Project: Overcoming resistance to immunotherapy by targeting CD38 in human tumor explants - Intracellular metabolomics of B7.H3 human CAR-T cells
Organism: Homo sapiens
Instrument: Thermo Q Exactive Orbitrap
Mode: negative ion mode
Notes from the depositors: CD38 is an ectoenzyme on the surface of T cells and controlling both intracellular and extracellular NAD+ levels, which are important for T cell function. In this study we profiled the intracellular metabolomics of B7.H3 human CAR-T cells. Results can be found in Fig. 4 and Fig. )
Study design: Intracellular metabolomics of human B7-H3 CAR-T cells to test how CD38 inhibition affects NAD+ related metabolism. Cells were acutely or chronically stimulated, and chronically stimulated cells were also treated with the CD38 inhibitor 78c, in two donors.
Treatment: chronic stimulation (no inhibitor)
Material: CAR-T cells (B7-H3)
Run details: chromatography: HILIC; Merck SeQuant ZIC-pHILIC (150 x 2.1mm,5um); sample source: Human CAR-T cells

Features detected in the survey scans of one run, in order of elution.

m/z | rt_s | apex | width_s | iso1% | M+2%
334.125 | 602 | 3.3e5 | 12 | - | -
92.047 | 602 | 2.3e5 | 9 | - | -
335.062 | 603 | 3.4e5 | 19 | - | -
477.069 | 603 | 2.6e5 | 13 | - | -
450.948 | 603 | 2.4e5 | 36 | - | -
326.026 | 603 | 2.1e5 | 7 | - | -
213.001 | 603 | 2.1e5 | 10 | - | -
193.062 | 604 | 2.9e5 | 12 | - | -
304.043 | 604 | 2.5e5 | 7 | - | -
320.081 | 604 | 2.2e5 | 20 | - | -
181.014 | 604 | 2.1e5 | 20 | - | -
407.083 | 604 | 2.1e5 | 49 | - | -
118.051 | 604 | 1.8e5 | 15 | - | -
119.017 | 604 | 1.8e5 | 8 | - | -
343.020 | 605 | 4.0e5 | 8 | - | -
326.961 | 605 | 3.6e5 | 10 | - | -
212.962 | 605 | 2.8e5 | 9 | - | -
448.004 | 605 | 2.3e5 | 12 | - | -
335.090 | 605 | 2.2e5 | 13 | - | -
386.979 | 605 | 2.1e5 | 6 | - | -
332.039 | 605 | 2.0e5 | 6 | - | -
365.002 | 605 | 1.9e5 | 9 | - | -
385.015 | 605 | 1.9e5 | 8 | - | -
248.983 | 607 | 7.1e5 | 10 | - | -
192.988 | 607 | 4.6e5 | 10 | - | -
271.104 | 607 | 4.4e5 | 14 | - | -
283.067 | 607 | 3.2e5 | 17 | - | -
291.035 | 607 | 2.8e5 | 30 | - | -
243.025 | 607 | 2.2e5 | 15 | - | -
350.053 | 607 | 2.2e5 | 16 | - | -
274.980 | 607 | 2.0e5 | 9 | - | -
324.086 | 607 | 2.0e5 | 12 | - | -
466.002 | 607 | 1.9e5 | 14 | - | -
338.090 | 607 | 1.8e5 | 16 | - | -
380.034 | 607 | 1.7e5 | 15 | - | -
319.078 | 608 | 1.5e6 | 14 | - | -
259.057 | 608 | 9.2e5 | 10 | 13 | -
336.070 | 608 | 7.5e5 | 9 | - | -
395.064 | 608 | 6.8e5 | 15 | - | -
102.019 | 608 | 4.2e5 | 27 | - | -
346.056 | 608 | 3.6e5 | 15 | - | -
381.030 | 608 | 3.4e5 | 24 | - | -
344.055 | 608 | 2.8e5 | 9 | - | -
319.030 | 608 | 2.7e5 | 17 | - | -
306.063 | 608 | 2.2e5 | 13 | - | -
229.011 | 608 | 2.1e5 | 12 | - | -
317.028 | 608 | 2.1e5 | 9 | - | -
336.109 | 609 | 1.6e6 | 12 | - | -
247.093 | 609 | 9.7e5 | 14 | - | -
358.052 | 609 | 6.0e5 | 10 | - | -
199.024 | 609 | 5.2e5 | 22 | - | -
459.007 | 609 | 2.7e5 | 22 | - | -
333.074 | 609 | 2.2e5 | 12 | - | -
302.051 | 610 | 4.1e5 | 34 | - | -
289.020 | 610 | 3.0e5 | 14 | - | -
226.030 | 610 | 2.8e5 | 16 | - | -
469.083 | 610 | 1.8e5 | 17 | - | -
256.046 | 611 | 8.4e5 | 12 | 15 | -
127.999 | 611 | 7.1e5 | 63 | - | -
428.026 | 611 | 6.0e5 | 12 | - | -
338.021 | 611 | 5.3e5 | 10 | - | -
364.985 | 611 | 4.4e5 | 27 | - | -
345.011 | 611 | 3.8e5 | 16 | - | -
291.083 | 611 | 3.2e5 | 13 | - | -
442.962 | 611 | 3.2e5 | 16 | - | -
166.998 | 611 | 2.3e5 | 13 | - | -
461.074 | 611 | 2.1e5 | 19 | - | -
346.007 | 612 | 1.4e6 | 16 | - | -
487.100 | 612 | 1.1e6 | 10 | 19 | -
279.083 | 612 | 3.3e5 | 12 | - | -
164.049 | 612 | 3.2e5 | 16 | - | -
261.025 | 612 | 1.7e5 | 23 | - | -
273.037 | 614 | 4.0e5 | 10 | - | -
373.084 | 614 | 3.5e5 | 14 | - | -
248.038 | 614 | 2.0e5 | 16 | - | -
329.120 | 615 | 4.8e5 | 13 | - | -
538.147 | 615 | 3.1e5 | 10 | - | -
193.035 | 615 | 2.1e5 | 12 | - | -
277.943 | 615 | 2.0e5 | 19 | - | -
276.072 | 615 | 1.7e5 | 44 | - | -
85.029 | 616 | 8.7e5 | 9 | - | -
371.047 | 616 | 3.8e5 | 17 | - | -
98.025 | 616 | 3.3e5 | 34 | - | -
367.076 | 616 | 2.7e5 | 12 | - | -
202.012 | 616 | 2.6e5 | 15 | - | -
227.019 | 616 | 2.6e5 | 12 | - | -
381.069 | 616 | 2.0e5 | 13 | - | -
347.008 | 616 | 1.8e5 | 17 | - | -
267.033 | 617 | 5.5e5 | 17 | - | -
190.052 | 617 | 3.7e5 | 19 | - | -
628.058 | 617 | 3.4e5 | 13 | - | -
165.053 | 617 | 2.4e5 | 15 | - | -
226.035 | 617 | 2.2e5 | 14 | - | -
359.087 | 617 | 2.2e5 | 10 | - | -
301.067 | 618 | 1.5e6 | 10 | 13 | -
202.035 | 618 | 5.2e5 | 9 | - | -
323.028 | 618 | 3.8e5 | 12 | - | -
355.051 | 618 | 3.7e5 | 12 | - | -
164.050 | 618 | 3.0e5 | 15 | - | -
318.094 | 618 | 2.4e5 | 13 | - | -
218.030 | 619 | 1.3e6 | 68 | - | -
219.051 | 619 | 1.2e6 | 9 | 11 | -
363.073 | 619 | 9.6e5 | 21 | - | -
378.065 | 619 | 7.2e5 | 12 | 20 | -
316.065 | 619 | 6.6e5 | 9 | - | -
196.025 | 619 | 6.0e5 | 13 | - | -
381.083 | 619 | 5.0e5 | 12 | - | -
396.076 | 619 | 3.6e5 | 10 | - | -
411.078 | 619 | 2.3e5 | 6 | - | -
302.533 | 621 | 7.9e5 | 13 | 42 | -
613.141 | 621 | 5.1e5 | 10 | 29 | -
339.057 | 621 | 5.1e5 | 15 | 13 | -
279.035 | 621 | 2.2e5 | 16 | - | -
389.057 | 621 | 1.9e5 | 21 | - | -
298.054 | 621 | 1.8e5 | 9 | - | -
228.051 | 622 | 8.3e5 | 14 | - | -
340.026 | 622 | 2.4e5 | 13 | - | -
246.109 | 623 | 4.3e5 | 19 | - | -
343.041 | 623 | 3.6e5 | 19 | - | -
446.074 | 623 | 2.9e5 | 9 | - | -
189.051 | 623 | 2.8e5 | 35 | - | -
83.014 | 624 | 8.6e5 | 9 | - | -
361.017 | 624 | 3.6e5 | 9 | - | -
147.023 | 624 | 2.6e5 | 15 | - | -
231.051 | 624 | 2.4e5 | 19 | - | -
191.012 | 625 | 3.9e5 | 26 | - | -
151.051 | 626 | 3.3e5 | 16 | - | -
157.014 | 626 | 3.2e5 | 12 | - | -
299.038 | 626 | 2.9e5 | 20 | - | -
366.989 | 626 | 2.5e5 | 17 | - | -
327.047 | 626 | 2.0e5 | 10 | - | -
263.017 | 626 | 1.8e5 | 21 | - | -
211.072 | 626 | 1.8e5 | 13 | - | -
152.980 | 627 | 1.8e6 | 23 | - | -
365.053 | 627 | 5.5e5 | 20 | - | -
455.084 | 627 | 3.6e5 | 14 | - | -
306.968 | 627 | 3.2e5 | 17 | - | -
181.061 | 627 | 3.1e5 | 13 | - | -
163.051 | 627 | 2.1e5 | 14 | - | -
351.037 | 627 | 1.9e5 | 22 | - | -
86.033 | 627 | 1.7e5 | 15 | - | -
519.073 | 627 | 1.7e5 | 8 | - | -
96.977 | 629 | 7.7e5 | 145 | - | -
191.028 | 629 | 6.5e5 | 21 | - | -
147.036 | 629 | 4.8e5 | 20 | - | -
146.975 | 629 | 3.3e5 | 22 | - | -
147.025 | 629 | 3.1e5 | 12 | - | -
191.008 | 629 | 2.7e5 | 17 | - | -
520.990 | 629 | 2.4e5 | 17 | - | -
435.058 | 629 | 2.1e5 | 14 | - | -
655.059 | 629 | 1.7e5 | 16 | - | -
363.037 | 630 | 7.5e5 | 23 | - | -
130.998 | 630 | 6.7e5 | 24 | - | -
381.048 | 630 | 5.8e5 | 21 | 12 | -
619.039 | 630 | 2.5e5 | 16 | - | -
442.053 | 630 | 2.1e5 | 13 | - | -
125.900 | 630 | 1.8e5 | 25 | - | -
188.986 | 630 | 1.7e5 | 34 | - | -
245.030 | 631 | 1.8e6 | 15 | 14 | -
487.020 | 631 | 1.3e6 | 19 | 19 | -
217.016 | 631 | 1.3e6 | 20 | - | -
425.003 | 631 | 1.2e6 | 16 | 16 | -
119.035 | 631 | 1.1e6 | 19 | - | -
505.030 | 631 | 6.6e5 | 17 | 22 | -
281.027 | 631 | 6.4e5 | 21 | - | -
502.979 | 631 | 5.1e5 | 14 | 17 | -
213.001 | 631 | 5.0e5 | 22 | - | -
251.017 | 631 | 4.5e5 | 21 | - | -
144.006 | 631 | 3.6e5 | 58 | - | -
486.023 | 631 | 3.5e5 | 22 | - | -
637.049 | 631 | 3.4e5 | 14 | - | -
204.999 | 631 | 3.2e5 | 31 | - | -
129.014 | 631 | 3.2e5 | 17 | - | -
439.012 | 631 | 2.4e5 | 15 | - | -
301.018 | 631 | 2.3e5 | 20 | - | -
168.954 | 631 | 2.2e5 | 22 | - | -
413.014 | 631 | 1.7e5 | 20 | - | -
364.057 | 631 | 1.7e5 | 22 | - | -
83.014 | 632 | 1.3e6 | 15 | 7 | -
71.014 | 632 | 1.2e6 | 22 | - | -
73.029 | 632 | 1.0e6 | 20 | - | -
443.014 | 632 | 6.7e5 | 15 | 25 | -
319.047 | 632 | 2.8e5 | 14 | - | -
250.986 | 632 | 2.8e5 | 26 | - | -
441.049 | 633 | 9.4e5 | 20 | - | -
293.997 | 633 | 7.0e5 | 27 | - | -
347.042 | 633 | 6.1e5 | 19 | - | -
216.019 | 633 | 3.6e5 | 19 | - | -
399.041 | 633 | 3.0e5 | 17 | - | -
251.003 | 633 | 2.7e5 | 24 | - | -
191.031 | 633 | 2.5e5 | 23 | - | -
421.003 | 633 | 2.3e5 | 17 | - | -
418.043 | 633 | 2.1e5 | 16 | - | -
75.009 | 634 | 1.8e6 | 15 | - | -
423.039 | 634 | 1.7e6 | 20 | - | -
239.016 | 634 | 1.4e6 | 12 | 6 | -
405.028 | 634 | 1.2e6 | 21 | - | -
361.039 | 634 | 7.2e5 | 21 | 40 | -
102.028 | 634 | 5.4e5 | 20 | 15 | -
211.034 | 634 | 4.8e5 | 16 | - | -
